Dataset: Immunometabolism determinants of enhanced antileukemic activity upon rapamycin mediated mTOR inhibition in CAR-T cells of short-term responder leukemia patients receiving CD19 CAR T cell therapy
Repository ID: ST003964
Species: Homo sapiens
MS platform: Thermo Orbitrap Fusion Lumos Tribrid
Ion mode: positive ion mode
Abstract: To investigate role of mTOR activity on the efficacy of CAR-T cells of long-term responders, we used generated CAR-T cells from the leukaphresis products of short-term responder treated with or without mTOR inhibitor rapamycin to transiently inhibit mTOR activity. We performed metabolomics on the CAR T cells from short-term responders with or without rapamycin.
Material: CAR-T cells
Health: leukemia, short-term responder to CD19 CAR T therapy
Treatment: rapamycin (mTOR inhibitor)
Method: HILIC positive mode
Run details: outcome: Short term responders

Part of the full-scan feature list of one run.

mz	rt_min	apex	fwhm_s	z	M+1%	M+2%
332.0588	10.27	1.8e5	12	-	-	-
239.1491	10.27	1.4e5	25	-	-	-
118.0862	10.28	1.2e6	5	-	-	-
152.0473	10.28	1.5e5	26	-	-	-
168.1230	10.28	1.1e5	28	-	-	-
81.0447	10.29	4.9e5	2	-	-	-
158.0125	10.29	4.3e5	25	-	-	-
229.0038	10.29	1.3e5	21	-	-	-
273.0307	10.30	1.3e6	9	1	11	-
252.0198	10.30	5.2e5	21	-	-	-
139.1230	10.30	2.1e5	8	-	-	-
200.0046	10.30	1.6e5	26	-	-	-
97.9913	10.30	1.2e5	17	-	-	-
83.0603	10.31	1.3e6	4	-	-	-
125.1073	10.31	7.7e5	14	-	-	-
200.0230	10.31	7.6e5	25	-	-	-
130.1590	10.31	5.2e5	4	-	-	-
100.1121	10.31	1.8e5	29	-	-	-
293.1280	10.31	1.2e5	7	-	-	-
124.0869	10.32	6.5e5	7	-	-	-
195.1227	10.32	6.1e5	28	-	-	-
199.9990	10.32	1.4e5	23	-	-	-
101.0709	10.32	1.4e5	27	-	-	-
159.9700	10.32	1.3e5	26	-	-	-
102.1277	10.33	1.0e6	15	-	-	-
122.0811	10.33	8.2e5	11	-	-	-
202.9942	10.33	1.4e5	19	-	-	-
257.0567	10.34	1.3e6	9	1	8	6
200.9966	10.34	9.0e5	26	-	-	-
81.0447	10.34	5.3e5	4	-	-	-
165.0509	10.34	4.7e5	25	1	11	18
128.0818	10.34	2.6e5	20	-	-	-
85.0284	10.34	2.0e5	4	-	-	-
375.0983	10.34	1.7e5	19	-	-	-
157.1084	10.34	1.6e5	19	-	-	-
197.1284	10.34	1.3e5	23	-	-	-
275.0279	10.34	1.2e5	10	-	-	-
210.9931	10.35	2.1e5	22	-	-	-
129.0658	10.35	1.4e5	20	-	-	-
157.9746	10.36	3.0e5	26	-	-	-
175.0013	10.36	2.1e5	25	-	-	-
194.1176	10.36	2.0e5	20	-	-	-
239.1061	10.36	1.2e5	13	-	-	-
89.0709	10.36	1.2e5	17	-	-	-
205.9825	10.36	1.1e5	4	-	-	-
213.0903	10.37	1.3e5	7	-	-	-
126.1359	10.38	1.3e6	2	-	-	-
80.1309	10.38	6.2e5	3	-	-	-
279.0387	10.38	4.6e5	7	1	9	-
139.9879	10.38	3.6e5	25	-	-	-
95.0603	10.38	2.8e5	6	-	-	-
219.0266	10.38	2.4e5	3	-	-	-
314.0572	10.38	2.4e5	4	-	-	-
104.0706	10.38	1.7e5	7	-	-	-
353.2434	10.38	1.3e5	4	-	-	-
203.0526	10.39	7.3e5	3	-	-	-
225.2075	10.39	6.8e5	10	1	13	-
104.9923	10.39	2.9e5	4	-	-	-
182.0318	10.39	1.8e5	23	-	-	-
138.0913	10.39	1.5e5	26	-	-	-
430.1613	10.39	1.5e5	9	-	-	-
123.0804	10.39	1.2e5	22	-	-	-
297.0493	10.40	4.0e5	13	-	-	-
162.9069	10.40	2.8e5	3	-	-	-
242.0775	10.40	2.5e5	2	-	-	-
114.0662	10.40	1.9e5	5	-	-	-
190.0087	10.40	1.4e5	5	-	-	-
236.9982	10.40	1.2e5	3	-	-	-
298.0833	10.41	8.4e5	3	1	8	-
186.0745	10.41	7.4e5	2	-	-	-
187.1441	10.41	5.9e5	3	-	-	-
133.9825	10.41	5.7e5	5	-	-	-
180.9785	10.41	5.0e5	3	-	-	-
217.1047	10.41	4.0e5	3	-	-	-
125.1303	10.41	3.9e5	2	-	-	-
107.9668	10.41	2.4e5	2	-	-	-
222.0052	10.41	1.5e5	2	-	-	-
264.0594	10.41	1.4e5	2	-	-	-
226.9880	10.41	1.1e6	2	-	-	-
202.9693	10.41	1.1e6	2	-	-	-
162.0502	10.41	1.1e6	2	-	-	-
262.9817	10.41	9.6e5	2	-	-	-
645.2233	10.42	1.5e6	2	-	-	-
292.9600	10.42	1.5e6	3	-	-	-
169.0941	10.42	1.4e6	2	-	-	-
333.1004	10.42	1.4e6	3	-	-	-
128.9535	10.42	1.3e6	4	-	-	-
374.9627	10.42	1.1e6	3	-	-	-
297.9887	10.42	8.2e5	2	-	-	-
448.9783	10.42	7.9e5	2	-	-	-
246.9507	10.44	6.9e5	3	-	-	-
178.2879	10.45	1.4e6	7	-	-	-
664.9982	10.46	1.4e6	7	-	-	-
128.7513	10.46	7.4e5	7	-	-	-
518.0152	10.47	1.2e6	8	-	-	-
747.0014	10.47	9.1e5	4	-	-	-
160.0346	10.48	1.5e6	6	-	-	-
354.0091	10.48	8.7e5	6	-	-	-
843.5203	10.49	1.3e6	6	-	-	-
87.7497	10.49	1.0e6	7	-	-	-
87.7513	10.49	1.0e6	8	-	-	-
228.0219	10.49	6.4e5	5	-	-	-
556.0085	10.50	1.4e6	6	-	-	-
108.2525	10.50	9.8e5	8	-	-	-
501.9957	10.50	9.7e5	7	-	-	-
264.3203	10.50	8.5e5	8	-	-	-
84.5573	10.50	6.4e5	6	-	-	-
128.7537	10.50	6.2e5	7	-	-	-
273.8022	10.50	6.1e5	9	-	-	-
75.4458	10.51	1.3e6	7	-	-	-
146.0189	10.51	1.0e6	7	-	-	-
283.0142	10.52	1.2e6	6	-	-	-
108.2505	10.52	1.1e6	9	-	-	-
268.9716	10.53	1.5e6	6	-	-	-
436.0126	10.53	1.3e6	7	-	-	-
80.1310	10.55	8.2e5	9	-	-	-
584.9840	10.55	8.0e5	3	-	-	-
490.9640	10.55	4.3e5	3	-	-	-
526.9872	10.56	8.7e5	2	-	-	-
826.0090	10.56	6.2e5	3	-	-	-
744.0069	10.57	1.2e6	3	-	-	-
721.0015	10.57	1.2e6	7	-	-	-
83.0604	10.57	1.2e6	6	-	-	-
81.0447	10.57	5.4e5	12	-	-	-
803.0040	10.57	5.2e5	6	-	-	-
530.9810	10.57	3.2e5	6	-	-	-
398.9855	10.58	1.4e6	3	-	-	-
268.0965	10.58	5.1e5	3	-	-	-
480.9882	10.59	7.8e5	3	-	-	-
562.9910	10.59	5.4e5	2	-	-	-
474.9924	10.60	2.7e5	5	-	-	-
392.9897	10.61	2.6e5	5	-	-	-
326.9570	10.61	2.5e5	6	-	-	-
353.9759	10.61	2.1e5	5	-	-	-
292.9599	10.62	1.3e6	8	-	-	-
543.9979	10.62	3.6e5	5	-	-	-
280.9545	10.62	2.3e5	7	-	-	-
310.2353	10.62	2.1e5	6	-	-	-
100.1121	10.62	1.1e5	18	-	-	-
133.9824	10.63	1.4e6	7	-	-	-
461.9946	10.63	5.2e5	7	-	-	-
379.9916	10.63	4.5e5	6	-	-	-
271.9729	10.63	3.3e5	6	-	-	-
620.9720	10.63	2.2e5	5	-	-	-
286.9705	10.63	1.6e5	5	-	-	-
155.9645	10.63	1.4e5	4	-	-	-
517.9816	10.63	1.3e5	3	-	-	-
702.9757	10.63	1.3e5	3	-	-	-
226.9880	10.64	7.0e5	8	-	-	-
426.9876	10.64	5.3e5	6	-	-	-
448.9782	10.64	4.7e5	7	-	-	-
626.0007	10.64	1.9e5	3	-	-	-
329.1571	10.64	1.4e5	5	-	-	-
230.0012	10.64	1.2e5	3	-	-	-
118.1226	10.64	1.0e6	5	-	-	-
74.0964	10.64	8.9e5	9	-	-	-
344.9845	10.64	8.7e5	7	-	-	-
366.9753	10.64	7.4e5	9	-	-	-
202.9693	10.64	7.1e5	8	-	-	-
456.9657	10.64	5.3e5	7	-	-	-
312.0045	10.64	2.5e5	6	-	-	-
164.9300	10.64	1.9e5	4	-	-	-
215.9855	10.64	1.8e5	4	-	-	-
333.9728	10.64	1.4e5	4	-	-	-
385.1833	10.64	1.3e5	4	-	-	-
128.9535	10.65	9.1e5	8	-	-	-
374.9626	10.65	8.8e5	6	-	-	-
508.9906	10.65	3.1e5	7	-	-	-
162.0138	10.65	2.7e5	6	-	-	-
135.0028	10.65	1.3e5	6	-	-	-
192.0246	10.65	1.2e5	3	-	-	-
262.9817	10.66	7.0e5	8	-	-	-
104.9881	10.66	3.7e5	3	-	-	-
147.9983	10.66	1.9e5	6	-	-	-
326.0198	10.66	1.4e5	5	-	-	-
217.1047	10.67	8.7e5	21	-	-	-
102.1277	10.67	7.1e5	11	-	-	-
584.0286	10.67	2.1e5	2	-	-	-
119.1260	10.67	1.3e5	17	-	-	-
216.0997	10.67	1.2e5	4	-	-	-
338.0199	10.68	1.4e6	3	1	13	-
420.0231	10.68	7.1e5	2	-	-	-
519.0256	10.68	5.4e5	2	-	-	-
502.0254	10.68	3.4e5	2	-	-	-
299.9982	10.68	3.1e5	3	-	-	-
504.0353	10.68	2.3e5	2	-	-	-
601.0287	10.68	2.1e5	2	-	-	-
228.9974	10.68	1.9e5	2	-	-	-
195.9956	10.68	1.8e5	2	-	-	-
246.9634	10.68	1.4e5	2	-	-	-
256.0169	10.69	1.5e6	4	-	-	-
249.0261	10.69	1.2e6	6	-	-	-
437.0231	10.69	8.1e5	2	-	-	-
422.0322	10.69	3.4e5	2	-	-	-
278.0161	10.69	1.9e5	6	-	-	-
286.9819	10.69	1.6e5	7	-	-	-
204.9788	10.69	1.6e5	6	-	-	-
226.2108	10.69	1.2e5	11	-	-	-
83.0604	10.70	1.2e6	6	-	-	-
340.0292	10.70	8.4e5	5	1	13	-
687.0507	10.70	5.8e5	5	1	22	-
506.0446	10.70	3.7e5	4	1	16	-
336.0014	10.70	1.8e5	7	-	-	-
831.0835	10.70	1.3e5	4	-	-	-
178.1228	10.70	1.2e5	17	-	-	-
303.0564	10.70	1.1e5	3	-	-	-
477.0718	10.71	1.1e6	5	1	14	-
665.0692	10.71	6.2e5	5	1	20	-
166.0167	10.71	6.0e5	5	-	-	-
325.0384	10.71	4.6e5	3	-	-	-
332.0324	10.71	4.5e5	5	-	-	-
310.0505	10.71	3.4e5	5	-	-	-
484.0625	10.71	1.9e5	4	-	-	-
621.1055	10.71	1.7e5	3	-	-	-
370.9944	10.71	1.6e5	7	-	-	-
491.0534	10.71	1.5e5	3	-	-	-
430.1613	10.71	1.2e5	3	-	-	-
273.1673	10.71	1.2e5	16	-	-	-
462.0808	10.71	1.2e5	3	-	-	-
146.9804	10.72	1.4e6	14	-	-	-
106.0862	10.72	7.0e5	7	-	-	-
80.1310	10.72	4.5e5	10	-	-	-
182.9970	10.72	2.5e5	5	-	-	-
349.0126	10.72	2.0e5	5	-	-	-
628.0965	10.72	1.6e5	3	-	-	-
672.0596	10.72	1.4e5	4	-	-	-
162.9978	10.73	2.2e5	6	-	-	-
122.0812	10.73	2.2e5	4	-	-	-
173.1286	10.73	2.1e5	6	-	-	-
329.0137	10.73	2.1e5	4	-	-	-
307.0317	10.73	1.8e5	4	-	-	-
252.0007	10.73	1.7e5	7	-	-	-
643.0871	10.73	1.3e5	4	-	-	-
314.0202	10.73	1.2e5	5	-	-	-
102.1277	10.74	6.7e5	17	-	-	-
520.0297	10.74	1.8e5	5	-	-	-
328.9228	10.74	1.7e5	6	-	-	-
327.0308	10.74	1.4e5	5	-	-	-
83.0604	10.75	1.2e6	3	-	-	-
86.0964	10.75	2.6e5	19	-	-	-
202.2166	10.75	2.0e5	19	-	-	-
439.9979	10.75	1.5e5	6	-	-	-
273.9825	10.76	2.2e5	8	-	-	-
412.9794	10.76	1.4e5	6	-	-	-
241.0854	10.77	9.1e5	4	1	9	7
517.0161	10.77	5.2e5	4	-	-	-
285.0493	10.77	3.5e5	4	-	-	-
268.9851	10.77	2.3e5	5	-	-	-
261.1310	10.77	2.2e5	21	-	-	-
228.9975	10.77	2.1e5	6	-	-	-
436.0170	10.77	1.7e5	4	-	-	-
376.9721	10.77	1.4e5	4	-	-	-
83.0603	10.78	1.1e6	2	-	-	-
254.9829	10.78	5.9e5	6	1	7	-
263.0674	10.78	3.7e5	4	-	-	-
246.9635	10.78	2.0e5	6	-	-	-
311.0006	10.78	1.5e5	5	-	-	-
328.9665	10.78	1.4e5	5	-	-	-
556.9952	10.79	3.1e5	5	-	-	-
186.9876	10.79	2.5e5	4	-	-	-
104.9881	10.79	2.2e5	5	-	-	-
326.9571	10.79	1.3e5	4	-	-	-
336.9862	10.79	1.3e5	5	-	-	-
107.9668	10.79	1.2e5	9	-	-	-
344.9845	10.80	7.8e5	6	1	11	-
262.9816	10.80	7.7e5	6	1	7	-
284.9725	10.80	7.1e5	6	1	8	8
292.9599	10.80	5.1e5	5	-	-	-
597.0105	10.80	3.4e5	4	1	21	-
374.9626	10.80	2.8e5	4	-	-	-
334.1065	10.80	2.4e5	5	-	-	-
269.0158	10.80	2.0e5	6	-	-	-
366.9753	10.80	2.0e5	5	-	-	-
297.9887	10.80	1.7e5	5	-	-	-
153.0635	10.80	1.2e5	13	-	-	-
329.0055	10.80	1.2e5	5	-	-	-
128.9535	10.81	7.0e5	5	-	-	-
244.9541	10.81	6.0e5	4	-	-	-
226.9880	10.81	4.5e5	5	-	-	-
426.9877	10.81	3.6e5	5	-	-	-
271.9729	10.81	1.7e5	5	-	-	-
456.9656	10.81	1.5e5	4	-	-	-
508.9906	10.81	1.4e5	5	-	-	-
184.8890	10.81	1.2e5	6	-	-	-
74.0964	10.82	1.0e6	10	-	-	-
180.9785	10.82	3.4e5	9	-	-	-
162.0087	10.82	2.3e5	7	-	-	-
80.9478	10.82	2.3e5	5	-	-	-
362.9573	10.82	1.7e5	6	-	-	-
246.9512	10.82	1.7e5	5	-	-	-
164.9300	10.82	1.4e5	6	-	-	-
408.9603	10.82	1.3e5	4	-	-	-
282.9778	10.82	1.2e5	4	-	-	-
118.1227	10.83	1.5e6	5	-	-	-
146.9804	10.83	1.4e6	7	1	5	-
104.9891	10.83	1.7e5	3	-	-	-
383.0373	10.84	7.0e5	3	1	20	-
81.0447	10.84	5.1e5	8	-	-	-
465.0400	10.84	2.6e5	2	-	-	-
467.0493	10.84	1.9e5	2	-	-	-
276.9897	10.84	1.2e5	5	-	-	-
355.0204	10.85	1.5e6	3	1	10	-
194.1176	10.85	1.3e6	15	-	-	-
311.0568	10.85	1.0e6	3	1	34	4
529.0800	10.85	7.1e5	3	-	-	-
551.0621	10.85	5.4e5	3	-	-	-
521.0359	10.85	3.5e5	3	-	-	-
507.0981	10.85	3.0e5	3	1	30	-
499.0541	10.85	2.7e5	4	-	-	-
182.9970	10.85	1.5e5	2	-	-	-
725.1209	10.85	1.3e5	2	-	-	-
559.1062	10.86	9.2e5	3	-	-	-
125.1073	10.86	5.7e5	17	-	-	-
537.1246	10.86	5.2e5	3	-	-	-
362.0607	10.86	2.3e5	4	-	-	-
139.1230	10.86	1.6e5	16	-	-	-
747.1030	10.86	1.4e5	3	-	-	-
711.1833	10.86	1.3e5	3	-	-	-
268.0963	10.87	1.2e6	8	1	10	-
290.0783	10.87	7.8e5	5	-	-	-
581.0884	10.87	6.1e5	3	-	-	-
81.0447	10.87	5.3e5	4	-	-	-
279.0523	10.87	3.1e5	5	-	-	-
319.1011	10.87	3.0e5	3	-	-	-
515.1427	10.87	2.8e5	4	-	-	-
340.0789	10.87	1.7e5	3	-	-	-
777.1292	10.87	1.5e5	3	-	-	-
755.1468	10.87	1.5e5	3	-	-	-
232.0590	10.87	1.5e5	3	-	-	-
288.2535	10.87	1.4e5	15	-	-	-
337.0580	10.87	1.3e5	4	-	-	-
348.1239	10.87	8.9e5	3	-	-	-
370.1057	10.87	7.4e5	3	-	-	-
218.0279	10.87	4.4e5	5	-	-	-
523.1870	10.87	3.7e5	3	-	-	-
175.0674	10.87	3.6e5	3	-	-	-
80.1310	10.87	3.1e5	2	-	-	-
199.0534	10.87	3.1e5	4	-	-	-
414.0698	10.87	2.2e5	3	-	-	-
252.0198	10.87	2.0e5	15	-	-	-
365.0917	10.87	1.9e5	3	-	-	-
235.0053	10.87	1.8e5	4	-	-	-
236.9984	10.87	1.7e5	12	-	-	-
351.1314	10.87	1.5e5	3	-	-	-
251.9697	10.87	1.5e5	3	-	-	-
366.0084	10.87	1.5e5	4	-	-	-
456.0871	10.87	1.5e5	3	-	-	-
317.0081	10.87	1.3e5	5	-	-	-
343.1099	10.87	1.3e5	3	-	-	-
162.9071	10.87	1.2e5	17	-	-	-
387.0840	10.87	1.2e5	3	-	-	-
589.1329	10.88	9.6e5	3	-	-	-
545.1690	10.88	7.9e5	3	-	-	-
106.0862	10.88	6.7e5	4	-	-	-
567.1508	10.88	6.3e5	3	-	-	-
611.1147	10.88	5.1e5	3	-	-	-
213.0232	10.88	5.1e5	3	-	-	-
392.0879	10.88	4.0e5	3	-	-	-
224.0702	10.88	2.7e5	6	-	-	-
162.9978	10.88	2.0e5	4	-	-	-
429.0678	10.88	2.0e5	3	-	-	-
265.1774	10.88	1.9e5	18	-	-	-
282.0269	10.88	1.7e5	4	-	-	-
373.1135	10.88	1.4e5	3	-	-	-
246.0521	10.88	1.4e5	5	-	-	-
318.9564	10.88	1.4e5	4	-	-	-
273.0355	10.88	1.4e5	4	-	-	-
721.5062	10.88	1.3e5	9	1	62	-
359.0398	10.88	1.2e5	4	-	-	-
124.0869	10.89	3.4e5	24	-	-	-
228.0201	10.89	1.4e5	15	-	-	-
479.1115	10.90	1.3e6	2	-	-	-
122.0812	10.90	1.8e5	5	-	-	-
299.0439	10.91	2.9e5	2	-	-	-
781.2485	10.92	6.0e5	2	-	-	-
447.0756	10.92	3.5e5	2	-	-	-
759.2664	10.93	1.4e6	7	1	43	-
523.1649	10.93	3.4e5	8	-	-	-
279.0988	10.93	3.1e5	5	-	-	-
178.2857	10.93	2.8e5	7	-	-	-
241.0865	10.94	4.1e5	5	-	-	-
152.0372	10.95	7.6e5	3	-	-	-
737.7865	10.95	7.6e5	4	-	-	-
157.1335	10.95	5.2e5	4	-	-	-
515.1596	10.95	4.9e5	5	-	-	-
369.2167	10.95	4.5e5	3	-	-	-
497.1706	10.95	4.1e5	4	-	-	-
238.5982	10.95	3.7e5	6	-	-	-
225.0903	10.95	3.6e5	5	-	-	-
122.0964	10.95	2.3e5	22	-	-	-
259.0725	10.96	1.1e6	6	-	-	-
618.2360	10.96	9.5e5	4	2	78	-
221.0954	10.96	7.6e5	3	-	-	-
269.0804	10.96	4.9e5	6	-	-	-
475.1891	10.96	4.8e5	3	-	-	-
80.1310	10.96	4.0e5	10	-	-	-
239.6155	10.96	3.5e5	3	-	-	-
533.1243	10.96	3.5e5	4	-	-	-
99.0904	10.96	3.2e5	3	-	-	-
106.2690	10.96	3.1e5	3	-	-	-
